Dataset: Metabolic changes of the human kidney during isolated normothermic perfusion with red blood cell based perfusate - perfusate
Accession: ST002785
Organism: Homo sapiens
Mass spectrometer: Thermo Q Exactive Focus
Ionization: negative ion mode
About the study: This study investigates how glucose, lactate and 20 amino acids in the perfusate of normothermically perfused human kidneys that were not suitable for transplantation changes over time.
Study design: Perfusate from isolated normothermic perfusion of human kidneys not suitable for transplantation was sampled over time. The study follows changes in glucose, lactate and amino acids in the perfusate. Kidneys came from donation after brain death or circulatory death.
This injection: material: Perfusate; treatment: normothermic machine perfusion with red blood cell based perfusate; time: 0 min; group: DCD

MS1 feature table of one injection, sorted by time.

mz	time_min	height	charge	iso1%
615.867	11.72	1.5e5	-	-
839.815	11.72	1.1e5	-	-
133.050	11.72	1.0e5	-	-
199.957	11.73	2.2e5	-	-
819.871	11.73	2.1e5	2	51
354.928	11.73	1.3e5	-	-
201.413	11.74	1.9e5	-	-
908.350	11.74	1.6e5	-	-
186.929	11.74	1.3e5	-	-
758.764	11.74	1.1e5	-	-
554.844	11.75	2.3e5	-	-
121.039	11.75	2.2e5	-	-
584.799	11.75	1.4e5	-	-
889.794	11.76	2.1e5	-	-
935.893	11.76	1.7e5	-	-
974.274	11.76	1.4e5	-	-
393.877	11.76	2.6e5	-	-
714.818	11.76	2.0e5	-	-
724.828	11.77	2.7e5	-	-
195.935	11.77	2.6e5	-	-
548.844	11.77	1.7e5	-	-
534.870	11.77	1.6e5	-	-
907.852	11.77	1.5e5	-	-
93.982	11.77	1.2e5	-	-
185.941	11.78	2.5e5	-	-
640.003	11.78	1.4e5	-	-
731.893	11.78	1.4e5	-	-
467.362	11.78	1.3e5	-	-
332.083	11.78	1.3e5	-	-
626.839	11.78	2.3e5	-	-
977.774	11.78	1.4e5	-	-
818.785	11.78	1.3e5	-	-
79.966	11.78	1.0e5	-	-
403.832	11.79	2.3e5	-	-
467.861	11.79	1.9e5	-	-
388.867	11.79	2.2e5	-	-
732.391	11.79	1.8e5	-	-
86.975	11.80	2.2e5	-	-
173.282	11.80	1.9e5	-	-
85.029	11.80	9.2e4	-	-
879.308	11.80	2.4e5	-	-
149.009	11.81	1.8e5	-	-
820.369	11.81	1.6e5	-	-
615.867	11.81	1.3e5	-	-
890.778	11.81	1.1e5	-	-
467.047	11.81	2.0e5	-	-
813.964	11.81	1.7e5	-	-
802.798	11.81	1.3e5	-	-
176.655	11.82	2.1e5	-	-
199.957	11.82	1.9e5	-	-
570.800	11.82	2.3e5	-	-
284.267	11.82	1.5e5	-	-
70.419	11.82	1.1e5	-	-
176.182	11.83	1.8e5	-	-
584.976	11.83	1.7e5	-	-
164.011	11.83	1.6e5	-	-
76.979	11.84	2.5e5	-	-
636.822	11.84	1.6e5	-	-
84.009	11.84	7.2e4	-	-
252.944	11.85	1.7e5	-	-
412.847	11.85	1.5e5	-	-
205.035	11.85	1.5e5	-	-
124.040	11.85	9.3e4	-	-
79.966	11.85	7.9e4	-	-
268.938	11.86	1.2e5	-	-
294.890	11.86	1.1e5	-	-
813.964	11.86	9.2e4	-	-
162.893	11.88	1.5e5	-	-
342.938	11.88	1.3e5	-	-
177.964	11.88	1.2e5	-	-
115.076	11.88	8.2e4	-	-
819.871	11.88	1.2e5	-	-
360.957	11.88	1.2e5	-	-
186.929	11.89	1.6e5	-	-
357.909	11.89	1.5e5	-	-
86.975	11.89	1.2e5	-	-
450.845	11.89	1.4e5	-	-
935.891	11.89	9.6e4	-	-
172.901	11.90	1.5e5	-	-
312.965	11.90	7.2e4	-	-
272.887	11.90	1.8e5	-	-
123.022	11.90	1.2e5	-	-
159.893	11.90	1.1e5	-	-
907.852	11.90	1.1e5	-	-
186.930	11.90	1.1e5	-	-
348.865	11.90	8.4e4	-	-
302.836	11.90	8.0e4	-	-
350.739	11.91	2.2e5	-	-
76.979	11.91	1.5e5	-	-
195.935	11.91	2.3e5	-	-
161.046	11.91	9.7e4	-	-
196.914	11.92	1.8e5	-	-
813.964	11.92	8.2e4	-	-
96.960	11.92	5.8e4	-	-
87.045	11.92	5.1e4	-	-
156.894	11.93	2.3e5	-	-
205.035	11.93	1.1e5	-	-
879.308	11.93	9.0e4	-	-
378.912	11.93	7.6e4	-	-
465.041	11.93	7.3e4	-	-
193.911	11.94	1.4e5	-	-
201.413	11.94	2.5e5	-	-
165.951	11.94	1.4e5	-	-
85.029	11.94	1.3e5	-	-
149.009	11.94	8.1e4	-	-
394.872	11.94	7.4e4	-	-
119.069	11.94	6.1e4	-	-
306.960	11.94	5.8e4	-	-
276.880	11.95	1.0e5	-	-
160.893	11.95	9.3e4	-	-
123.902	11.95	8.4e4	-	-
312.856	11.95	7.2e4	-	-
902.751	11.95	5.7e4	-	-
79.966	11.95	5.1e4	-	-
173.742	11.96	1.1e5	-	-
176.183	11.96	1.0e5	-	-
584.798	11.96	6.2e4	-	-
217.002	11.97	1.6e5	-	-
173.283	11.97	1.2e5	-	-
171.103	11.97	1.1e5	-	-
176.654	11.97	1.0e5	-	-
791.828	11.97	6.0e4	-	-
348.865	11.97	4.4e4	-	-
118.999	11.97	6.7e4	-	-
311.353	11.97	4.4e4	-	-
201.026	11.98	9.9e4	-	-
235.923	11.98	5.2e4	-	-
612.757	11.98	4.5e4	-	-
119.000	11.98	7.1e4	-	-
116.071	11.98	6.0e4	-	-
176.655	11.99	9.3e4	-	-
140.986	11.99	5.4e4	-	-
292.926	12.00	6.8e4	-	-
182.094	12.00	8.9e4	-	-
294.999	12.00	7.4e4	-	-
156.895	12.01	1.6e5	-	-
160.893	12.02	6.7e4	-	-
74.033	12.02	4.7e4	-	-
351.091	12.02	1.3e5	-	-
175.011	12.02	1.2e5	-	-
171.139	12.02	9.9e4	-	-
394.872	12.02	6.2e4	-	-
174.905	12.03	1.6e5	-	-
436.885	12.03	3.6e4	-	-
393.857	12.03	1.0e5	-	-
144.111	12.03	8.5e4	-	-
809.803	12.04	1.2e5	-	-
83.033	12.04	3.0e4	-	-
926.326	12.04	5.1e4	-	-
373.906	12.04	3.8e4	-	-
348.817	12.05	1.2e5	-	-
199.957	12.05	1.1e5	-	-
168.050	12.05	8.8e4	-	-
394.857	12.05	5.4e4	-	-
235.973	12.05	2.5e5	-	-
897.783	12.05	8.8e4	-	-
157.087	12.05	7.1e4	-	-
203.914	12.06	7.0e4	-	-
125.900	12.06	4.5e4	-	-
401.337	12.06	3.6e4	-	-
307.876	12.06	1.6e5	-	-
721.824	12.06	1.2e5	-	-
123.989	12.06	4.7e4	-	-
167.984	12.06	2.9e4	-	-
162.982	12.07	6.5e4	-	-
395.857	12.07	3.8e4	-	-
280.389	12.08	4.7e4	-	-
545.861	12.08	5.8e4	-	-
452.843	12.08	4.2e4	-	-
306.875	12.09	1.7e5	-	-
640.004	12.09	4.2e4	-	-
85.999	12.09	3.9e4	-	-
740.802	12.09	2.3e5	-	-
177.964	12.09	5.7e4	-	-
135.045	12.09	3.3e4	-	-
151.040	12.09	3.0e4	-	-
327.839	12.10	5.1e4	-	-
633.843	12.10	1.2e5	-	-
140.986	12.10	3.6e4	-	-
348.104	12.11	1.2e5	-	-
652.821	12.11	8.3e4	-	-
916.760	12.11	7.4e4	-	-
759.780	12.11	7.1e4	-	-
797.889	12.11	7.1e4	-	-
241.217	12.11	4.9e4	-	-
276.886	12.11	3.0e4	-	-
287.082	12.11	1.9e5	-	-
174.907	12.11	1.6e5	-	-
128.951	12.11	5.0e4	-	-
153.992	12.11	3.4e4	-	-
167.057	12.12	1.1e5	-	-
138.020	12.12	7.5e4	-	-
741.802	12.12	3.7e4	-	-
484.026	12.12	3.7e4	-	-
143.035	12.12	3.5e4	-	-
351.093	12.12	8.0e4	-	-
152.035	12.12	7.8e4	-	-
828.781	12.12	6.6e4	-	-
311.352	12.12	5.7e4	-	-
239.016	12.12	5.3e4	-	-
76.979	12.13	9.2e4	-	-
103.004	12.13	7.6e4	-	-
621.930	12.13	7.3e4	-	-
172.958	12.13	7.1e4	-	-
254.371	12.13	5.6e4	-	-
389.880	12.14	1.9e5	-	-
778.757	12.14	1.1e5	-	-
79.957	12.14	3.6e4	-	-
446.028	12.14	3.0e4	-	-
604.794	12.14	7.4e4	-	-
250.145	12.14	5.8e4	-	-
96.977	12.14	4.4e4	-	-
342.316	12.15	7.8e4	-	-
430.832	12.15	6.1e4	-	-
154.966	12.15	5.3e4	-	-
675.961	12.16	8.4e4	-	-
272.063	12.16	5.3e4	-	-
83.033	12.16	4.0e4	-	-
690.775	12.16	3.5e4	-	-
119.001	12.16	3.0e4	-	-
201.413	12.16	1.4e5	-	-
566.839	12.17	1.5e5	-	-
186.077	12.17	5.0e4	-	-
206.942	12.17	9.3e4	-	-
565.843	12.17	8.9e4	-	-
671.799	12.17	5.5e4	-	-
350.742	12.17	5.0e4	-	-
101.061	12.18	7.2e4	-	-
351.098	12.18	6.7e4	-	-
219.175	12.18	5.4e4	-	-
212.995	12.18	4.8e4	-	-
486.853	12.18	3.3e4	-	-
171.140	12.19	9.1e4	-	-
182.094	12.19	8.4e4	-	-
481.987	12.19	8.1e4	-	-
194.946	12.19	7.7e4	-	-
199.171	12.19	6.4e4	-	-
176.654	12.19	6.0e4	-	-
430.298	12.19	5.4e4	-	-
445.794	12.19	5.4e4	-	-
399.837	12.19	3.3e4	-	-
816.711	12.20	5.4e4	-	-
274.938	12.20	5.1e4	-	-
603.797	12.20	4.3e4	-	-
125.900	12.20	3.6e4	-	-
272.879	12.20	6.1e4	-	-
95.986	12.20	6.0e4	-	-
847.759	12.20	4.5e4	-	-
145.050	12.20	3.1e4	-	-
386.034	12.21	6.8e4	-	-
583.818	12.21	5.4e4	-	-
428.830	12.21	2.6e5	-	-
444.796	12.21	5.3e4	-	-
136.991	12.21	5.0e4	-	-
253.217	12.21	4.3e4	-	-
159.893	12.21	4.1e4	-	-
398.914	12.21	3.0e4	-	-
160.968	12.22	6.8e4	-	-
256.966	12.22	6.6e4	-	-
228.004	12.22	4.6e4	-	-
111.947	12.22	4.4e4	-	-
311.168	12.22	3.7e4	-	-
370.866	12.22	3.7e4	-	-
117.056	12.22	3.2e4	-	-
88.012	12.22	3.1e4	-	-
408.866	12.22	2.5e5	-	-
344.319	12.22	1.1e5	-	-
501.995	12.22	7.4e4	-	-
296.873	12.22	6.9e4	-	-
560.776	12.22	5.5e4	-	-
406.877	12.22	5.0e4	-	-
173.743	12.22	4.6e4	-	-
296.882	12.22	3.6e4	-	-
159.974	12.22	3.4e4	-	-
366.044	12.22	2.9e4	-	-
446.073	12.23	9.1e4	-	-
309.900	12.23	6.4e4	-	-
171.006	12.23	5.5e4	-	-
501.000	12.23	7.3e4	-	-
562.764	12.23	7.2e4	-	-
125.900	12.23	5.3e4	-	-
274.932	12.24	2.6e5	-	-
214.916	12.24	2.5e5	-	-
256.947	12.24	2.0e5	-	-
346.856	12.24	1.5e5	-	-
258.918	12.24	8.7e4	-	-
168.050	12.24	7.9e4	-	-
131.071	12.24	5.3e4	-	-
248.889	12.24	5.2e4	-	-
219.175	12.24	5.0e4	-	-
250.868	12.25	2.0e5	-	-
311.893	12.25	1.5e5	-	-
348.845	12.25	1.4e5	-	-
139.994	12.25	1.1e5	-	-
352.944	12.25	8.6e4	-	-
597.974	12.25	5.7e4	-	-
151.051	12.25	4.1e4	-	-
404.841	12.25	3.3e4	-	-
252.892	12.25	4.9e4	-	-
173.281	12.25	4.4e4	-	-
393.877	12.25	3.1e4	-	-
290.889	12.26	2.6e5	-	-
640.751	12.26	1.6e5	-	-
466.787	12.26	1.0e5	-	-
385.058	12.26	4.8e4	-	-
144.973	12.26	4.6e4	-	-
123.989	12.26	3.4e4	-	-
276.880	12.26	4.7e4	-	-
160.949	12.27	1.6e5	-	-
476.858	12.27	3.9e4	-	-
212.957	12.27	1.7e5	-	-
446.822	12.27	4.9e4	-	-
213.916	12.28	2.5e5	-	-
273.937	12.28	1.4e5	-	-
294.903	12.28	1.2e5	-	-
287.397	12.28	9.2e4	-	-
678.706	12.28	6.7e4	-	-
427.835	12.28	5.6e4	-	-
111.020	12.28	5.0e4	-	-
506.843	12.28	4.0e4	-	-
296.882	12.28	4.0e4	-	-
252.867	12.28	3.0e4	-	-
139.975	12.28	1.7e5	-	-
312.869	12.28	1.5e5	-	-
116.959	12.28	1.0e5	-	-
410.845	12.28	8.5e4	-	-
264.961	12.28	7.0e4	-	-
537.953	12.28	5.1e4	-	-
294.894	12.28	4.9e4	-	-
116.978	12.28	4.8e4	-	-
354.924	12.28	4.6e4	-	-
214.955	12.28	3.9e4	-	-
258.944	12.28	3.1e4	-	-
236.861	12.29	6.4e4	-	-
399.837	12.29	3.9e4	-	-
542.054	12.29	3.0e4	-	-
125.900	12.29	2.9e4	-	-
174.900	12.30	1.0e5	-	-
174.012	12.30	7.4e4	-	-
172.958	12.30	7.3e4	-	-
168.050	12.30	7.0e4	-	-
212.996	12.30	4.6e4	-	-
113.024	12.30	3.4e4	-	-
164.011	12.30	6.8e4	-	-
160.968	12.30	6.7e4	-	-
255.971	12.30	5.8e4	-	-
139.000	12.30	5.7e4	-	-
482.033	12.30	5.1e4	-	-
343.321	12.31	3.3e4	-	-
270.935	12.31	5.0e4	-	-
140.972	12.31	3.6e4	-	-
384.055	12.32	2.7e5	-	-
111.000	12.32	7.7e4	-	-
168.980	12.32	7.0e4	-	-
290.934	12.32	6.2e4	-	-
207.014	12.32	5.9e4	-	-
662.732	12.32	5.6e4	-	-
119.070	12.32	4.3e4	-	-
290.107	12.32	3.4e4	-	-
327.839	12.32	3.2e4	-	-
762.781	12.32	3.2e4	-	-
639.006	12.32	3.0e4	-	-
184.994	12.32	4.4e4	-	-
202.035	12.32	4.3e4	-	-
386.052	12.32	4.0e4	-	-
212.830	12.32	3.4e4	-	-
205.035	12.33	1.3e5	-	-
122.033	12.33	4.0e4	-	-
232.046	12.33	3.4e4	-	-
143.035	12.33	4.0e4	-	-
125.900	12.33	3.3e4	-	-
343.820	12.34	9.2e4	-	-
156.894	12.34	7.8e4	-	-
800.736	12.34	3.7e4	-	-
130.023	12.34	3.0e4	-	-
624.777	12.34	1.1e5	-	-
334.850	12.34	5.3e4	-	-
193.023	12.35	2.6e5	-	-
190.949	12.35	4.5e4	-	-
376.906	12.35	3.0e4	-	-
332.871	12.36	2.4e5	-	-
586.822	12.36	2.3e5	-	-
236.918	12.36	9.1e4	-	-
290.861	12.36	7.0e4	-	-
582.001	12.36	6.6e4	-	-
546.791	12.36	6.0e4	-	-
160.969	12.36	5.7e4	-	-
173.282	12.36	5.6e4	-	-
179.056	12.36	5.1e4	-	-
228.004	12.36	3.1e4	-	-
289.076	12.36	1.2e5	-	-
220.887	12.36	9.0e4	-	-
191.056	12.36	8.2e4	-	-
646.759	12.36	7.8e4	-	-
158.046	12.36	7.2e4	-	-
450.813	12.36	6.5e4	-	-
143.071	12.36	6.1e4	-	-
440.828	12.36	4.7e4	-	-
296.958	12.36	3.5e4	-	-
153.992	12.36	3.2e4	-	-
